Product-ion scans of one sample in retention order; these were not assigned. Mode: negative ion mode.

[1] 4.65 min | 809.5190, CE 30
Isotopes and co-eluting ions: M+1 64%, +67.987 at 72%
403.248  35
405.263  100
406.267  5

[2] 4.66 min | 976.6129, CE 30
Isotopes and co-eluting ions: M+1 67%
180.066  2
570.342  100
571.346  69
572.350  2

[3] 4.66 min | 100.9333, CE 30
99.926  1
100.933  100
101.024  1

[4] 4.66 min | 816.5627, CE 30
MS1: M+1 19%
405.264  19
406.267  34
407.275  100
408.279  38

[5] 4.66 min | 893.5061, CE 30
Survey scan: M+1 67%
405.263  11
485.290  41
486.293  22
487.235  100
487.307  25
488.236  4

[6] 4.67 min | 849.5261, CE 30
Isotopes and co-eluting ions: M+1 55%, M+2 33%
405.263  100
406.266  9
407.274  5
408.279  3
441.241  20
442.246  2
443.280  5

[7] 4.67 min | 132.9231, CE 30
100.933  23
115.920  100
116.920  3
132.923  43

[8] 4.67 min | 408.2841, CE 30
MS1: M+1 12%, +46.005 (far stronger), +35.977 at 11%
407.278  6
408.137  1
408.281  100
408.424  1

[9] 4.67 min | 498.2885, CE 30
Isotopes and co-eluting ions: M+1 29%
55.366  4
498.288  100

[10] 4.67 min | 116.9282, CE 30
99.926  2
116.928  100

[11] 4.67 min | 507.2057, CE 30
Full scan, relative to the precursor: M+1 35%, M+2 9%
87.009  1
100.933  3
116.928  6
445.201  1
463.215  1
471.183  2
488.181  1
489.189  8
507.203  100

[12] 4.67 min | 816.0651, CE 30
405.264  13
406.267  21
407.277  100
408.282  17

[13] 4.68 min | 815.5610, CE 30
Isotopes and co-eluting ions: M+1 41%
405.264  9
406.267  16
407.277  100
408.281  37

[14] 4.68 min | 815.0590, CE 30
405.263  93
406.266  100
407.278  99
408.281  8

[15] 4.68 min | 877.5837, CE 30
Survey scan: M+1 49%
405.263  2
471.239  16
471.311  100
472.315  6

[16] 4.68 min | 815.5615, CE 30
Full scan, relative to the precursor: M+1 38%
405.263  40
406.267  47
407.277  100
408.282  7

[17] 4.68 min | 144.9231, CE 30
100.933  100
101.933  3

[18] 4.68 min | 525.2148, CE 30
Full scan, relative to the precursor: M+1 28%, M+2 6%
78.959  9
96.960  4
116.928  100
152.995  84
153.999  5
171.006  3
437.266  28
438.269  15

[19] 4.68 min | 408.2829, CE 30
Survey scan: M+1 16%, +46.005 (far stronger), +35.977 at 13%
407.279  5
408.137  1
408.281  100
408.425  1

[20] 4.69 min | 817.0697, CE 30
405.263  4
406.267  10
407.278  100
408.282  99
409.285  10

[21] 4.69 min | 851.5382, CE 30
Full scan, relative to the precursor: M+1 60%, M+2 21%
137.025  3
405.263  100
406.266  28
407.276  49
408.279  5
441.240  4
443.245  22
445.253  38

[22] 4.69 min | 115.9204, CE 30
99.926  5
115.920  100

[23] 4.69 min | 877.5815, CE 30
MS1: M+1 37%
405.263  2
469.226  2
471.239  18
471.310  100
472.315  6

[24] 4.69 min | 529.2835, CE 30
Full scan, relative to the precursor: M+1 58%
80.965  1
96.960  1
499.271  1
529.282  100

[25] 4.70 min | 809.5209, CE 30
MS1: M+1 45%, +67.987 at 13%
403.247  100
404.251  5
405.263  24

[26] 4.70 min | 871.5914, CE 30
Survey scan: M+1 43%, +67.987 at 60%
405.264  4
407.278  3
463.305  100
464.308  19
465.320  100
466.323  7

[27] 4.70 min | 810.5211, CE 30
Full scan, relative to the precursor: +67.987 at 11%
403.248  45
404.252  14
405.262  100
406.266  3

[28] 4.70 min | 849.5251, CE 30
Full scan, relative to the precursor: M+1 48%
156.994  4
183.819  4
227.800  4
299.225  8
403.248  6
405.263  100
406.266  25
407.278  76
408.283  9
443.246  26
445.255  67
446.265  6

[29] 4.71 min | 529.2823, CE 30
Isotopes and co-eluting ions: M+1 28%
96.960  1
529.281  100

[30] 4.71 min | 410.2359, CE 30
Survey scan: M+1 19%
79.957  1
112.937  1
249.221  1
293.210  1
311.222  1
410.233  100

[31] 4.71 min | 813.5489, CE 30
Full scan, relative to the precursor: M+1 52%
403.247  4
404.251  4
405.263  100
406.267  7
407.279  37

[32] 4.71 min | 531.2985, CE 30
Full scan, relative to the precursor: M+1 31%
59.030  1
59.034  4
531.297  100

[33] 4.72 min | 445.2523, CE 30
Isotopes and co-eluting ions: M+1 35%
80.965  17
94.078  9
100.934  11
118.981  13
160.032  10
281.875  9
321.892  10
365.231  12
407.278  100
409.283  14

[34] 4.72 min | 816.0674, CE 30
405.263  4
406.267  6
407.278  100
408.282  21

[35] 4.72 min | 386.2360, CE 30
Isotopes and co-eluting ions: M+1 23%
386.133  2
386.236  100
386.367  1

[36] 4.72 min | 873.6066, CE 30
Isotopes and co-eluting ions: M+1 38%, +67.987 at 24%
407.279  4
463.308  2
464.308  4
465.319  100
466.323  15
467.326  3

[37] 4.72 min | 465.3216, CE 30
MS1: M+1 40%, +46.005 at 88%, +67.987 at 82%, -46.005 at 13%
61.988  17
73.029  21
96.960  100
124.007  19
417.298  13

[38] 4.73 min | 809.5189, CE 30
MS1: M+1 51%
403.247  100
404.251  9
405.263  64
406.266  4

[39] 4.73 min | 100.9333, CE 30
73.029  1
100.933  100

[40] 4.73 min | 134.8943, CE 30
134.867  3
134.894  100
134.921  1

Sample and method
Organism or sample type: Mus musculus
Mass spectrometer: Thermo Orbitrap Exploris 120
Extract: 80% methanol-water
Material: ileal contents
Time: 8 weeks
Dose: 12 mg/kg
Strain: C57BL/6J
Treatment: sodium fluoride (gavage)
Data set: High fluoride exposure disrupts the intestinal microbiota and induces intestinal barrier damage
